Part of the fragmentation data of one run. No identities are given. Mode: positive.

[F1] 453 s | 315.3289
(268.2651; 14)
(269.2680; 208)
(270.2711; 443)
(315.3288; 999)

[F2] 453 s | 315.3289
(268.2902; 124)
(269.2767; 999)
(270.2600; 343)

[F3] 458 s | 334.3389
(91.0713; 151)
(92.0586; 77)
(240.3042; 420)
(241.3003; 999)
(242.2866; 22)

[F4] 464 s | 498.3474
(104.0739; 116)
(105.0813; 45)
(184.0584; 346)
(185.0463; 132)
(186.1498; 78)
(478.4185; 51)
(479.3970; 530)
(480.3869; 999)

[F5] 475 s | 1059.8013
(104.1074; 719)
(105.1107; 163)
(184.0741; 999)
(185.0776; 194)
(186.0779; 57)
(258.1112; 26)
(492.3101; 33)
(511.3899; 79)
(512.3931; 98)
(513.3973; 66)
(529.4016; 459)
(530.4048; 675)
(531.4072; 432)

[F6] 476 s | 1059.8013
(511.4448; 121)
(512.4482; 161)
(513.4233; 78)
(529.4268; 806)
(530.4271; 999)
(531.4155; 451)
(543.4534; 58)
(544.4554; 84)
(545.4734; 38)
(551.4076; 43)
(632.5423; 140)
(633.5357; 291)
(634.5231; 146)

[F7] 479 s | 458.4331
(102.1011; 999)
(315.1847; 21)
(357.3552; 138)
(440.6631; 86)
(441.3514; 883)

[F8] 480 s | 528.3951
(184.0492; 431)
(509.5010; 39)
(510.4196; 999)
(511.4044; 209)

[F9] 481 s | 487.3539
(346.6276; 999)
(426.3076; 62)
(469.3962; 893)
(470.0267; 328)

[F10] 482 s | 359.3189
(102.0384; 29)
(115.0455; 999)
(116.0659; 415)
(117.0659; 34)
(130.0430; 265)
(131.0272; 147)
(147.0720; 265)
(148.0924; 135)
(268.2834; 200)
(269.2953; 869)
(270.2538; 131)
(282.3027; 60)
(297.3369; 108)
(326.3579; 58)
(327.2959; 24)

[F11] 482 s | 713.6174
(311.2409; 306)
(357.3724; 311)
(393.3317; 344)
(471.3529; 720)
(509.9846; 517)
(531.3922; 999)
(551.4288; 493)
(612.0684; 423)
(628.4956; 539)
(629.2424; 405)
(632.1238; 333)
(637.3767; 399)
(639.3437; 467)
(649.2790; 272)
(652.3071; 714)
(653.4638; 319)
(682.9515; 556)
(695.6561; 660)

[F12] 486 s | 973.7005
(469.3754; 167)
(486.5451; 83)
(487.4103; 999)
(488.2672; 31)
(912.6727; 34)

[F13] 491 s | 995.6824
(448.3494; 42)
(487.4222; 30)
(503.6091; 26)
(509.3537; 910)
(571.3878; 30)
(582.4078; 27)
(606.8964; 45)
(632.5498; 54)
(662.2363; 34)
(663.2368; 105)
(873.4740; 347)
(891.9491; 41)
(892.7535; 27)
(921.6736; 38)
(934.7189; 999)
(935.4737; 33)
(977.9617; 93)
(986.8088; 41)

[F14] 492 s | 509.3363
(447.3544; 26)
(448.3231; 898)
(465.4604; 38)
(466.3309; 999)
(491.3392; 132)

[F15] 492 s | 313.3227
(268.2646; 542)
(313.3226; 999)

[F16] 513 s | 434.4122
(99.1208; 30)
(136.1222; 30)
(167.1382; 54)
(268.2795; 41)
(309.3590; 999)
(310.3217; 134)
(328.0854; 22)
(416.4208; 57)
(417.4030; 45)

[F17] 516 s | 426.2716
(105.0800; 121)
(106.0593; 91)
(225.1598; 173)
(226.1936; 308)
(227.1439; 182)
(301.2152; 158)
(302.2124; 794)
(303.2082; 999)
(330.3600; 52)
(331.2373; 94)

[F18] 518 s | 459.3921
(159.1366; 55)
(230.2384; 28)
(277.2490; 85)
(301.2087; 103)
(367.8388; 46)
(369.3073; 999)
(400.8424; 24)
(403.3111; 42)
(427.3778; 29)
(441.3460; 350)
(442.3807; 783)

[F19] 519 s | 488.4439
(159.1274; 152)
(305.2802; 29)
(347.3632; 171)
(367.2952; 45)
(368.7707; 117)
(369.3894; 999)
(403.3493; 23)
(405.7920; 25)
(427.4118; 30)
(428.4140; 32)
(430.4144; 23)
(452.2701; 24)
(469.4090; 158)
(470.3695; 672)
(471.3752; 122)
(479.7560; 24)

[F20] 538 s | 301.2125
(240.2332; 777)
(269.2680; 23)
(301.2130; 999)

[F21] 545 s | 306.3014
(93.0891; 92)
(105.0977; 91)
(111.9856; 90)
(155.8950; 137)
(174.2075; 96)
(204.2462; 95)
(236.2379; 999)

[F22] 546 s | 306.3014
(138.0353; 49)
(142.1765; 22)
(233.2613; 25)
(236.1813; 999)
(246.3043; 48)
(260.2616; 81)
(283.1588; 35)
(289.2832; 329)
(289.9832; 29)

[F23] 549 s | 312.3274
(268.2647; 193)
(312.3275; 999)

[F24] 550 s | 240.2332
(70.9558; 71)
(133.0439; 130)
(135.1579; 196)
(136.1548; 234)
(137.1711; 49)
(140.1171; 71)
(151.1931; 97)
(154.1555; 280)
(167.0649; 99)
(170.1359; 41)
(181.2242; 999)
(195.1679; 105)
(221.9493; 579)
(223.1150; 844)
(225.2647; 59)

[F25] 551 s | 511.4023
(185.1140; 304)
(187.1373; 23)
(199.1245; 63)
(256.1270; 55)
(296.3232; 26)
(364.4189; 77)
(365.3714; 999)
(367.4515; 83)
(379.4192; 46)
(429.2974; 30)
(436.4149; 200)
(452.3682; 24)
(453.4911; 39)
(493.4578; 67)
(494.4962; 94)

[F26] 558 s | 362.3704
(91.0728; 114)
(92.1949; 59)
(268.3686; 417)
(269.3673; 999)
(270.3908; 141)

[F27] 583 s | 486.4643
(182.0851; 203)
(197.2220; 218)
(292.2962; 324)
(329.3474; 236)
(338.3706; 261)
(345.2939; 416)
(359.4274; 281)
(360.3608; 647)
(399.3271; 229)
(404.3746; 339)
(426.2521; 626)
(427.3782; 649)
(428.3857; 512)
(441.2821; 278)
(442.3687; 236)
(468.3383; 999)
(469.3979; 771)
(476.9611; 255)

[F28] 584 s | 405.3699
(89.1025; 150)
(125.0521; 269)
(133.0329; 108)
(177.1951; 127)
(195.1492; 999)
(279.2705; 92)
(305.1264; 109)
(319.9850; 103)
(323.1586; 479)
(327.3068; 416)
(329.1710; 136)
(341.3704; 102)
(351.3516; 93)
(361.3849; 329)
(369.2787; 603)
(387.3803; 805)
(388.4045; 173)
(396.0347; 122)

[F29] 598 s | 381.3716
(116.0902; 759)
(153.9320; 748)
(206.7632; 999)
(241.1630; 836)
(247.0373; 925)
(378.3290; 856)

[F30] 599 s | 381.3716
(107.1032; 26)
(124.0145; 52)
(137.1639; 28)
(163.1248; 40)
(173.1556; 43)
(203.2214; 32)
(205.2561; 28)
(239.2159; 32)
(251.2459; 24)
(293.3047; 44)
(295.2923; 25)
(300.3403; 30)
(307.2235; 34)
(321.0842; 98)
(322.2516; 24)
(323.2226; 71)
(363.2499; 732)
(364.3602; 999)

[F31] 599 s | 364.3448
(252.3018; 20)
(253.2720; 75)
(254.2571; 254)
(270.2792; 31)
(271.2835; 234)
(272.2837; 999)
(289.2366; 66)
(290.2665; 686)
(344.3549; 25)
(345.3380; 166)
(346.3372; 577)

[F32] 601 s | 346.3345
(84.1068; 35)
(96.0485; 42)
(97.0790; 70)
(98.0964; 38)
(110.1174; 31)
(111.1171; 36)
(121.0860; 89)
(122.0921; 36)
(135.0631; 89)
(136.1027; 48)
(149.1342; 35)
(150.1760; 31)
(253.3074; 106)
(254.3197; 404)
(270.3301; 41)
(271.3339; 237)
(272.3426; 999)
(290.3139; 140)

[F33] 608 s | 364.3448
(149.1315; 44)
(150.1441; 23)
(234.1357; 22)
(248.2632; 38)
(271.2201; 238)
(272.3405; 999)
(289.3164; 56)
(290.3427; 710)
(345.4254; 170)
(346.3789; 658)
(347.2976; 59)

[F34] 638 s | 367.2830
(149.0988; 129)
(179.2146; 197)
(210.2022; 136)
(237.1317; 98)
(247.2462; 89)
(265.2895; 112)
(267.2682; 82)
(278.2456; 96)
(283.3268; 85)
(285.0801; 106)
(293.3103; 288)
(295.2215; 237)
(306.3036; 183)
(309.2043; 168)
(318.3246; 82)
(322.3402; 140)
(349.3190; 999)
(350.2876; 320)

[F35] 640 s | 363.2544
(148.9443; 999)
(232.9756; 438)
(247.1152; 49)
(261.0089; 410)
(345.3846; 23)

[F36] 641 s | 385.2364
(111.0721; 29)
(132.9675; 42)
(147.0606; 29)
(151.1252; 31)
(173.1479; 37)
(267.0326; 39)
(273.2778; 70)
(287.0982; 27)
(297.2445; 48)
(299.3398; 35)
(310.6835; 56)
(311.3273; 27)
(312.7456; 37)
(314.3683; 31)
(324.3797; 999)
(325.2602; 72)
(337.3511; 36)
(367.3536; 530)

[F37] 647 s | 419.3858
(127.0490; 999)
(148.9684; 257)
(177.1350; 309)
(195.1254; 608)
(240.2850; 256)
(254.9924; 240)
(265.3263; 318)
(274.2167; 774)
(275.1340; 627)
(293.2975; 509)
(307.3170; 304)
(315.2164; 412)
(321.1965; 200)
(337.4084; 270)
(358.3142; 230)
(359.2236; 339)
(401.4466; 932)
(402.3938; 599)

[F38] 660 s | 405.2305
(89.1091; 105)
(195.1064; 309)
(209.1344; 145)
(246.2900; 92)
(263.1761; 122)
(269.2861; 149)
(271.2253; 113)
(279.3170; 91)
(285.7408; 152)
(322.8101; 135)
(327.2389; 110)
(345.2862; 200)
(347.2713; 227)
(363.2318; 102)
(372.2018; 126)
(386.3720; 138)
(387.4138; 999)
(388.3199; 111)

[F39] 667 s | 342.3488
(96.0817; 276)
(107.9452; 299)
(119.0771; 313)
(133.8928; 299)
(144.0568; 292)
(144.9026; 302)
(283.2654; 999)
(300.3290; 608)

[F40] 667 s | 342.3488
(109.0884; 93)
(173.1239; 132)
(185.2009; 56)
(218.1083; 155)
(224.1684; 117)
(234.9202; 94)
(260.2077; 105)
(264.2654; 101)
(282.2613; 533)
(283.3035; 780)
(286.2881; 202)
(296.3274; 102)
(297.3076; 95)
(307.2523; 64)
(314.3668; 407)
(324.3656; 999)
(325.3340; 306)
(326.3373; 103)

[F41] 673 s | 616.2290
(177.0918; 146)
(255.1756; 178)
(270.8977; 175)
(351.2619; 157)
(453.4182; 439)
(472.3898; 167)
(481.0960; 297)
(504.1605; 272)
(529.4032; 225)
(531.0099; 427)
(540.3703; 129)
(558.2729; 654)
(571.5800; 152)
(584.5815; 167)
(597.4512; 134)
(598.5224; 999)
(599.4732; 373)
(607.3361; 780)

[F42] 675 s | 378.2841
(100.1124; 999)
(135.0810; 905)
(378.2853; 557)

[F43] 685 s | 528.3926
(105.0699; 590)
(186.2314; 340)
(199.0077; 314)
(232.0856; 346)
(295.1729; 999)
(403.4934; 360)
(467.7857; 367)
(488.1122; 374)
(513.7879; 420)
(523.5173; 386)

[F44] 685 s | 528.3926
(183.0580; 62)
(290.8462; 57)
(295.1600; 999)
(299.2632; 57)
(330.2676; 68)
(356.2577; 49)
(393.0361; 118)
(394.6768; 57)
(413.3459; 61)
(423.4044; 50)
(441.1605; 157)
(446.3663; 122)
(447.2134; 85)
(468.3990; 56)
(470.2607; 50)
(509.7632; 166)
(511.3547; 228)
(519.3638; 580)

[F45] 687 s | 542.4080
(255.1284; 156)
(291.2511; 141)
(295.2014; 450)
(327.2171; 144)
(397.1029; 158)
(460.4410; 349)
(466.5467; 193)
(481.9711; 254)
(484.0856; 213)
(495.2943; 175)
(496.3837; 136)
(500.5174; 430)
(501.5179; 157)
(506.8167; 181)
(523.5126; 247)
(524.3809; 342)
(525.3621; 999)
(530.9651; 143)

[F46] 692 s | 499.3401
(275.2641; 237)
(291.3314; 226)
(297.2920; 312)
(306.2988; 287)
(315.3391; 194)
(332.2531; 433)
(365.2838; 265)
(367.0910; 284)
(415.0011; 193)
(416.7382; 277)
(439.2766; 661)
(441.5148; 338)
(448.4963; 242)
(454.2266; 238)
(463.4828; 403)
(467.4362; 222)
(480.7293; 420)
(481.4880; 999)

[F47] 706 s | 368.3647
(114.0579; 214)
(129.0744; 179)
(150.1480; 172)
(151.1140; 318)
(182.0743; 356)
(200.1155; 757)
(225.2454; 185)
(240.2629; 98)
(282.3136; 179)
(286.3398; 119)
(289.3468; 128)
(309.3409; 999)
(315.3813; 144)
(326.1593; 135)
(327.1770; 161)
(340.3875; 104)
(350.3892; 669)
(351.2813; 283)

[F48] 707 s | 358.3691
(106.1469; 388)
(115.0810; 271)
(173.2017; 183)
(195.1904; 127)
(248.2485; 102)
(262.9919; 178)
(266.7181; 173)
(282.3210; 258)
(339.3045; 999)

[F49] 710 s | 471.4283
(147.1690; 77)
(181.1437; 86)
(207.1494; 65)
(239.1803; 50)
(304.2477; 148)
(305.2539; 74)
(328.3887; 56)
(329.2716; 139)
(339.3419; 93)
(353.1589; 129)
(386.3122; 55)
(387.2133; 75)
(403.1194; 89)
(411.0094; 127)
(413.4843; 999)
(453.4696; 235)
(454.3554; 221)
(455.3419; 48)

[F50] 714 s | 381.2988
(380.3513; 999)
(380.3873; 14)
(380.4228; 13)
(380.4431; 6)
(381.2985; 539)
(381.3537; 243)

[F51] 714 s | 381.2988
(117.0411; 100)
(193.1319; 66)
(225.1804; 58)
(233.2902; 135)
(236.1183; 57)
(237.2684; 67)
(250.1785; 77)
(271.2885; 71)
(289.2834; 103)
(302.2090; 67)
(307.3606; 151)
(309.3660; 165)
(321.2904; 87)
(334.2160; 72)
(336.3911; 118)
(346.3966; 77)
(362.3446; 116)
(363.3339; 999)

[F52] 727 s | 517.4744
(219.1750; 672)
(268.2646; 159)
(282.2800; 34)
(299.3067; 999)
(517.4814; 31)

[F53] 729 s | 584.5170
(303.2628; 157)
(320.3028; 745)
(321.3380; 66)
(371.3954; 29)
(502.5168; 999)
(503.5415; 105)
(566.5038; 27)
(567.5841; 44)

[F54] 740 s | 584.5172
(221.1392; 31)
(280.7302; 32)
(287.3539; 52)
(303.3671; 152)
(320.3139; 860)
(371.2656; 61)
(388.0372; 34)
(441.4637; 37)
(455.0922; 36)
(469.1588; 29)
(499.4286; 47)
(502.5399; 999)
(503.5580; 223)
(509.9702; 71)
(524.3144; 26)
(539.2096; 27)
(566.5863; 81)
(567.5740; 193)

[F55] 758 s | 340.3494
(256.2648; 295)
(257.2679; 999)
(258.2707; 223)

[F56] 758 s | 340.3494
(256.2739; 287)
(257.2826; 999)
(258.2822; 120)

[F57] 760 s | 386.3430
(385.3885; 188)
(386.2492; 16)
(386.2941; 51)
(386.3429; 999)
(386.3993; 122)

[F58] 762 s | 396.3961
(95.0619; 319)
(140.1066; 271)
(166.1130; 214)
(191.0801; 213)
(264.1306; 156)
(287.2467; 231)
(292.2480; 160)
(307.3117; 175)
(309.0339; 316)
(314.1590; 269)
(323.3812; 200)
(337.3724; 204)
(338.3342; 859)
(339.0639; 473)
(361.6669; 185)
(369.3442; 272)
(378.3499; 999)
(379.4164; 992)

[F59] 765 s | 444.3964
(127.1714; 353)
(233.2332; 136)
(277.2191; 322)
(294.0357; 281)
(298.1742; 226)
(306.1915; 128)
(311.0611; 407)
(312.3360; 325)
(340.3156; 629)
(359.0388; 254)
(360.6700; 186)
(383.7957; 392)
(386.3271; 999)
(387.3525; 463)
(408.2976; 232)
(412.3960; 205)
(414.5035; 245)
(427.4396; 750)

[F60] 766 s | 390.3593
(129.0040; 73)
(235.2354; 59)
(238.2299; 59)
(306.8465; 89)
(308.2149; 38)
(309.0622; 73)
(314.1002; 47)
(323.3234; 132)
(330.9559; 107)
(332.1873; 117)
(344.3339; 57)
(349.0646; 78)
(353.0348; 49)
(362.3523; 60)
(371.2217; 141)
(372.2643; 260)
(373.2699; 999)
(381.2873; 91)

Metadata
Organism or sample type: Homo sapiens
Instrument: LTQ Orbitrap Velos
Material: cells
Treatment: viral protein S plasmid
Strain: HEK293T
Time: 48 h
Data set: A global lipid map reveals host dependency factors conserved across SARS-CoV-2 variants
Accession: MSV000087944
